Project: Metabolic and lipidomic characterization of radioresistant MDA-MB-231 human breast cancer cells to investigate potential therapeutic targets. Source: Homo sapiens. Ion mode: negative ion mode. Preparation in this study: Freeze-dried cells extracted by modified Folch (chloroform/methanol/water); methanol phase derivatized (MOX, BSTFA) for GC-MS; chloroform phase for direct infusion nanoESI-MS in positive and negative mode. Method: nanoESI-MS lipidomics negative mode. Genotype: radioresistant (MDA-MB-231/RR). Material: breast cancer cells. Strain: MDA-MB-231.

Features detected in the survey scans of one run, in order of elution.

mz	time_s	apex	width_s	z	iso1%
578.0	88	6.0e3	14	1	55
540.1	88	4.9e3	6	-	-
632.8	88	3.6e3	4	-	-
539.7	88	4.8e3	4	-	-
577.3	88	4.2e3	14	-	-
758.9	88	3.0e3	6	-	-
766.7	88	2.6e3	3	-	-
639.6	88	2.6e3	11	-	-
592.1	88	4.8e3	6	-	-
560.3	88	4.2e3	2	-	-
604.6	88	2.7e3	1	-	-
764.5	88	2.4e3	3	-	-
616.1	88	5.9e3	10	-	-
568.3	88	5.1e3	2	-	-
567.8	88	3.4e3	7	-	-
762.3	88	2.7e3	9	1	55
510.5	89	3.5e3	6	-	-
809.9	89	2.8e3	8	-	-
643.3	89	2.6e3	2	-	-
551.8	89	2.5e3	1	-	-
638.1	89	2.4e3	7	-	-
534.4	89	5.6e3	4	-	-
790.2	89	4.3e3	4	-	-
719.6	89	3.9e3	4	-	-
863.6	89	3.6e3	4	-	-
589.6	89	2.7e3	1	-	-
612.2	89	6.4e3	16	-	-
1041.2	89	3.4e3	1	1	62
804.5	89	2.6e3	8	-	-
509.0	89	5.8e3	11	-	-
887.8	89	4.9e3	4	-	-
758.2	89	4.3e3	12	-	-
630.9	89	4.2e3	3	-	-
1063.6	89	3.8e3	2	-	-
1068.7	89	2.5e3	17	-	-
577.8	89	5.1e3	1	1	51
534.2	89	3.9e3	8	-	-
618.0	89	2.9e3	13	-	-
836.4	89	2.7e3	6	-	-
555.1	89	2.6e3	4	-	-
1071.3	89	2.5e3	1	-	-
886.6	89	4.8e3	1	-	-
614.1	89	4.5e3	10	-	-
576.0	89	4.3e3	7	-	-
758.0	89	3.6e3	6	-	-
861.5	89	3.4e3	8	-	-
617.0	89	3.3e3	10	-	-
721.5	89	3.2e3	5	-	-
805.4	89	3.2e3	10	-	-
774.3	89	2.5e3	4	-	-
1038.6	89	2.4e3	16	-	-
539.2	89	6.6e3	3	-	-
761.4	89	5.6e3	7	-	-
595.1	89	4.5e3	5	-	-
580.2	89	4.4e3	9	-	-
598.0	89	3.4e3	13	-	-
834.5	89	3.3e3	7	-	-
888.6	89	3.2e3	10	-	-
775.5	90	3.8e3	7	-	-
580.8	90	3.6e3	6	-	-
775.7	90	3.4e3	3	-	-
746.5	90	3.0e3	4	-	-
587.9	90	5.9e3	13	-	-
784.9	90	4.2e3	3	-	-
805.3	90	3.7e3	3	-	-
549.3	90	3.1e3	2	-	-
819.6	90	3.0e3	1	1	68
637.2	90	2.6e3	5	-	-
785.1	90	6.1e3	7	-	-
759.7	90	5.2e3	1	-	-
1066.1	90	3.5e3	7	-	-
832.6	90	2.6e3	12	-	-
810.4	90	2.6e3	1	-	-
666.2	90	2.4e3	7	-	-
549.1	90	4.1e3	6	-	-
618.1	90	3.4e3	7	-	-
865.4	90	3.1e3	3	-	-
762.1	90	2.9e3	2	-	-
1062.7	90	2.7e3	10	-	-
1040.3	90	2.5e3	1	-	-
595.1	90	5.3e3	13	-	-
578.3	90	5.0e3	3	-	-
581.3	90	3.6e3	4	-	-
630.4	90	3.3e3	10	-	-
807.5	90	6.6e3	9	-	-
550.2	90	4.7e3	8	-	-
632.5	90	4.4e3	15	-	-
719.5	90	3.3e3	7	-	-
1066.6	90	3.2e3	9	-	-
722.6	90	3.2e3	4	-	-
551.4	90	2.8e3	1	-	-
746.5	90	2.6e3	3	-	-
509.3	90	4.7e3	2	-	-
606.2	90	4.4e3	6	-	-
806.4	90	3.4e3	6	-	-
634.0	90	3.0e3	9	-	-
557.4	91	3.6e3	2	-	-
666.3	91	2.6e3	1	-	-
832.2	91	2.6e3	1	-	-
787.5	91	6.7e3	4	-	-
537.9	91	5.5e3	10	-	-
594.9	91	4.1e3	3	-	-
614.4	91	3.8e3	2	-	-
552.2	91	3.5e3	6	1	50
567.0	91	5.1e3	13	-	-
576.1	91	4.6e3	7	-	-
774.6	91	3.4e3	8	-	-
1064.7	91	3.1e3	5	-	-
577.2	91	3.1e3	14	-	-
598.3	91	2.7e3	3	-	-
773.6	91	2.4e3	5	-	-
887.6	91	5.2e3	9	-	-
819.4	91	3.9e3	5	-	-
1041.5	91	3.1e3	6	1	89
716.4	91	3.0e3	4	-	-
637.1	91	2.6e3	5	-	-
783.3	91	2.4e3	11	-	-
560.0	91	4.8e3	13	-	-
784.4	91	3.7e3	16	-	-
749.6	91	3.3e3	4	-	-
791.4	91	3.1e3	5	1	71
812.4	91	2.4e3	9	-	-
593.8	91	5.5e3	2	-	-
592.1	91	4.9e3	4	-	-
511.5	91	3.7e3	2	-	-
579.8	91	3.1e3	1	-	-
550.7	91	3.0e3	1	-	-
1014.6	91	2.7e3	11	1	64
635.1	91	2.4e3	7	-	-
611.8	91	5.9e3	1	-	-
613.2	91	5.5e3	7	-	-
511.1	91	5.5e3	9	-	-
818.4	91	4.3e3	6	-	-
1067.0	91	3.5e3	9	-	-
1038.3	91	3.0e3	1	-	-
507.1	91	2.6e3	12	-	-
722.5	91	2.5e3	4	1	64
785.3	91	6.0e3	1	-	-
568.1	91	5.1e3	12	1	39
600.0	91	3.5e3	13	-	-
640.0	91	3.0e3	11	-	-
776.6	91	2.7e3	4	-	-
596.2	92	6.4e3	10	-	-
590.1	92	4.9e3	5	-	-
556.5	92	4.6e3	6	-	-
551.1	92	4.1e3	8	-	-
805.3	92	3.1e3	2	-	-
1040.5	92	2.8e3	4	-	-
594.4	92	6.0e3	1	-	-
613.2	92	5.6e3	1	-	-
790.4	92	4.4e3	6	-	-
615.6	92	3.7e3	3	-	-
719.6	92	3.6e3	6	1	56
1086.1	92	2.5e3	10	-	-
1088.5	92	2.4e3	9	-	-
886.5	92	5.3e3	6	-	-
630.6	92	3.4e3	3	-	-
1013.3	92	2.5e3	1	-	-
632.9	92	4.1e3	4	-	-
636.0	92	3.6e3	2	-	-
624.3	92	2.6e3	4	-	-
883.5	92	2.4e3	4	-	-
538.6	92	5.2e3	4	-	-
748.6	92	4.8e3	3	-	-
550.3	92	4.4e3	2	-	-
759.3	92	4.1e3	5	-	-
590.4	92	3.8e3	1	-	-
766.5	92	2.6e3	8	-	-
636.5	92	2.5e3	11	-	-
819.4	92	4.1e3	3	1	66
818.7	92	2.9e3	1	1	64
611.6	92	5.6e3	5	-	-
863.6	92	3.6e3	6	-	-
1062.8	92	3.0e3	7	-	-
804.6	92	2.7e3	6	-	-
561.5	92	6.7e3	4	-	-
556.8	92	5.7e3	7	-	-
757.7	92	3.6e3	5	-	-
750.6	92	3.3e3	10	1	62
1066.6	92	3.2e3	7	-	-
607.3	93	6.2e3	4	-	-
626.1	93	3.4e3	9	-	-
1063.7	93	3.2e3	6	-	-
633.4	93	3.0e3	6	-	-
613.1	93	5.5e3	4	-	-
568.2	93	5.4e3	3	-	-
721.7	93	2.8e3	1	-	-
792.4	93	2.5e3	10	1	69
582.1	93	5.6e3	8	-	-
551.3	93	3.9e3	3	-	-
604.9	93	3.1e3	10	-	-
764.3	93	2.5e3	2	1	57
746.6	93	2.5e3	8	-	-
747.5	93	6.7e3	4	-	-
576.0	93	5.4e3	6	-	-
818.4	93	4.4e3	6	-	-
510.0	93	4.2e3	6	-	-
638.3	93	3.1e3	15	-	-
762.0	93	2.7e3	3	-	-
512.1	93	2.7e3	11	-	-
612.9	93	5.6e3	18	-	-
790.5	93	4.6e3	4	-	-
632.2	93	3.5e3	5	-	-
593.2	93	3.5e3	7	-	-
835.6	93	3.4e3	10	-	-
1042.7	93	3.1e3	3	-	-
597.1	93	2.8e3	3	-	-
614.1	93	4.4e3	4	-	-
559.9	93	4.3e3	8	-	-
534.1	93	3.8e3	6	-	-
831.7	93	3.2e3	10	-	-
599.2	93	2.5e3	7	-	-
807.9	93	6.1e3	17	-	-
595.3	93	4.5e3	6	-	-
567.9	93	3.8e3	2	-	-
577.6	93	3.4e3	3	-	-
836.5	93	3.1e3	5	-	-
510.6	93	3.1e3	3	-	-
533.0	93	3.0e3	10	-	-
758.9	93	2.8e3	2	-	-
757.3	93	2.4e3	2	-	-
558.3	94	5.5e3	11	-	-
588.9	94	3.8e3	2	-	-
833.7	94	3.5e3	8	-	-
550.9	94	3.5e3	2	-	-
634.9	94	2.9e3	10	-	-
634.8	94	2.8e3	22	-	-
556.0	94	2.6e3	4	-	-
484.3	94	2.4e3	11	-	-
616.2	94	5.4e3	4	-	-
593.5	94	4.9e3	6	-	-
508.6	94	4.1e3	3	-	-
721.5	94	3.2e3	7	-	-
789.4	94	5.9e3	5	-	-
774.5	94	2.9e3	5	-	-
1014.7	94	2.5e3	1	-	-
789.4	94	5.9e3	6	-	-
606.7	94	5.4e3	3	-	-
568.2	94	5.1e3	5	-	-
623.1	94	2.6e3	6	-	-
745.6	94	2.5e3	10	-	-
612.3	94	5.8e3	1	-	-
887.6	94	5.4e3	7	-	-
575.7	94	3.4e3	2	-	-
775.6	94	3.6e3	7	1	74
1062.5	94	3.2e3	14	-	-
596.8	94	3.1e3	6	-	-
1036.5	94	3.0e3	2	-	-
590.1	94	5.1e3	8	-	-
818.7	94	3.4e3	2	-	-
555.3	94	2.4e3	4	-	-
810.3	95	3.7e3	7	-	-
749.6	95	3.4e3	5	-	-
1086.7	95	2.8e3	1	-	-
558.5	95	6.4e3	1	-	-
630.4	95	3.7e3	12	-	-
508.6	95	3.6e3	3	-	-
1065.5	95	3.5e3	19	-	-
723.5	95	2.7e3	1	-	-
615.9	95	5.3e3	7	1	55
783.9	95	3.5e3	8	-	-
588.5	95	3.5e3	2	-	-
552.4	95	3.1e3	7	-	-
539.7	95	3.0e3	3	-	-
581.8	95	2.8e3	2	-	-
1065.0	95	2.8e3	2	-	-
1038.3	95	2.6e3	1	-	-
561.4	95	6.7e3	3	-	-
580.2	95	4.6e3	12	-	-
642.3	95	2.5e3	7	-	-
511.0	95	5.0e3	4	-	-
567.4	95	4.4e3	1	-	-
819.4	95	4.1e3	6	1	59
509.1	95	6.1e3	7	-	-
630.6	95	4.2e3	6	-	-
556.7	95	4.2e3	1	-	-
632.1	95	3.7e3	3	-	-
630.9	95	3.7e3	10	-	-
863.7	95	3.5e3	4	1	71
588.9	95	3.4e3	10	-	-
549.1	95	3.4e3	9	-	-
809.6	95	3.3e3	7	-	-
581.4	95	2.9e3	2	-	-
816.5	95	2.5e3	13	-	-
550.2	95	4.4e3	8	-	-
616.6	95	3.0e3	5	-	-
601.1	95	2.8e3	5	-	-
533.8	95	2.7e3	1	-	-
865.5	95	2.5e3	4	-	-
807.9	96	5.7e3	10	-	-
592.1	96	5.4e3	7	1	58
567.1	96	5.2e3	7	-	-
557.5	96	4.1e3	7	-	-
1040.6	96	3.8e3	8	-	-
806.5	96	2.9e3	2	-	-
792.5	96	2.6e3	4	-	-
886.6	96	4.9e3	4	-	-
577.0	96	3.7e3	6	-	-
641.4	96	3.2e3	8	-	-
831.9	96	2.9e3	3	-	-
634.9	96	2.6e3	11	-	-
818.4	96	5.3e3	11	-	-
590.1	96	5.1e3	6	-	-
718.6	96	4.6e3	6	-	-
568.0	96	4.5e3	10	-	-
633.0	96	3.8e3	16	-	-
595.7	96	3.7e3	4	-	-
790.2	96	4.0e3	1	1	47
579.0	96	3.9e3	11	-	-
784.9	96	3.6e3	1	-	-
550.9	96	3.2e3	2	-	-
784.1	96	3.1e3	4	-	-
512.1	96	2.6e3	11	-	-
552.1	96	4.2e3	6	-	-
640.0	96	2.8e3	4	-	-
1038.6	96	2.8e3	7	1	101
1014.5	96	2.8e3	5	-	-
560.4	96	6.2e3	9	-	-
621.2	96	2.6e3	3	-	-
1065.8	96	2.5e3	5	-	-
624.1	96	2.5e3	7	-	-
613.1	96	5.0e3	3	-	-
719.5	96	3.3e3	3	-	-
834.4	96	3.2e3	6	-	-
836.4	96	3.2e3	3	-	-
693.5	96	2.8e3	7	-	-
819.5	96	4.9e3	6	-	-
576.3	96	3.8e3	6	-	-
1064.4	96	2.5e3	4	-	-
612.3	97	6.0e3	9	-	-
590.4	97	4.1e3	1	-	-
762.2	97	3.6e3	4	-	-
540.4	97	3.1e3	1	-	-
748.2	97	2.6e3	2	-	-
511.4	97	4.4e3	2	-	-
591.4	97	3.8e3	7	-	-
863.6	97	3.8e3	4	-	-
774.5	97	3.3e3	6	-	-
538.2	97	6.2e3	8	-	-
556.8	97	4.5e3	6	-	-
579.2	97	3.7e3	13	-	-
550.4	97	3.5e3	2	-	-
597.7	97	2.8e3	1	-	-
1060.1	97	2.7e3	5	-	-
610.4	97	6.3e3	3	-	-
790.4	97	4.6e3	5	1	63
606.3	97	4.0e3	7	-	-
605.9	97	3.7e3	3	-	-
581.5	97	3.1e3	2	-	-
749.5	97	2.4e3	3	-	-
759.6	97	6.4e3	6	-	-
785.2	97	5.9e3	1	-	-
789.6	97	5.0e3	2	-	-
593.7	97	4.9e3	1	-	-
597.3	97	4.2e3	21	-	-
577.5	97	4.0e3	2	-	-
722.5	97	3.6e3	8	-	-
532.9	97	3.3e3	2	-	-
810.5	97	3.2e3	12	-	-
605.0	97	2.9e3	2	-	-
805.6	97	2.9e3	1	-	-
630.2	97	3.9e3	6	-	-
1041.6	97	2.7e3	11	-	-
1042.3	97	2.6e3	5	-	-
1013.5	97	2.4e3	4	-	-
616.1	97	5.9e3	11	-	-
595.3	97	4.8e3	3	-	-
835.6	97	4.2e3	7	-	-
750.5	97	3.4e3	4	-	-
582.2	98	5.7e3	9	-	-
718.7	98	4.6e3	3	-	-
576.0	98	4.3e3	4	-	-
758.3	98	3.6e3	1	-	-
750.8	98	2.9e3	2	-	-
596.3	98	5.4e3	10	-	-
592.2	98	5.1e3	8	-	-
534.1	98	4.6e3	5	-	-
757.8	98	3.5e3	4	-	-
615.5	98	3.5e3	4	-	-
773.6	98	3.0e3	2	-	-
761.9	98	3.0e3	2	-	-
641.0	98	2.6e3	8	-	-
598.5	98	2.5e3	4	-	-
883.6	98	2.5e3	3	-	-
507.1	98	2.4e3	7	-	-
578.1	98	6.8e3	9	-	-
614.0	98	4.0e3	9	-	-
593.2	98	3.3e3	7	-	-
1066.0	98	2.7e3	3	-	-
888.6	98	2.6e3	8	-	-
581.1	98	3.1e3	8	-	-
511.0	98	5.6e3	2	-	-
549.8	98	3.4e3	2	-	-
1064.6	98	3.1e3	4	-	-
693.6	98	2.7e3	6	-	-
581.8	98	3.8e3	4	-	-
805.6	98	3.5e3	20	-	-
776.6	98	2.8e3	4	-	-
864.6	98	2.7e3	2	1	79
861.5	98	2.6e3	6	1	75
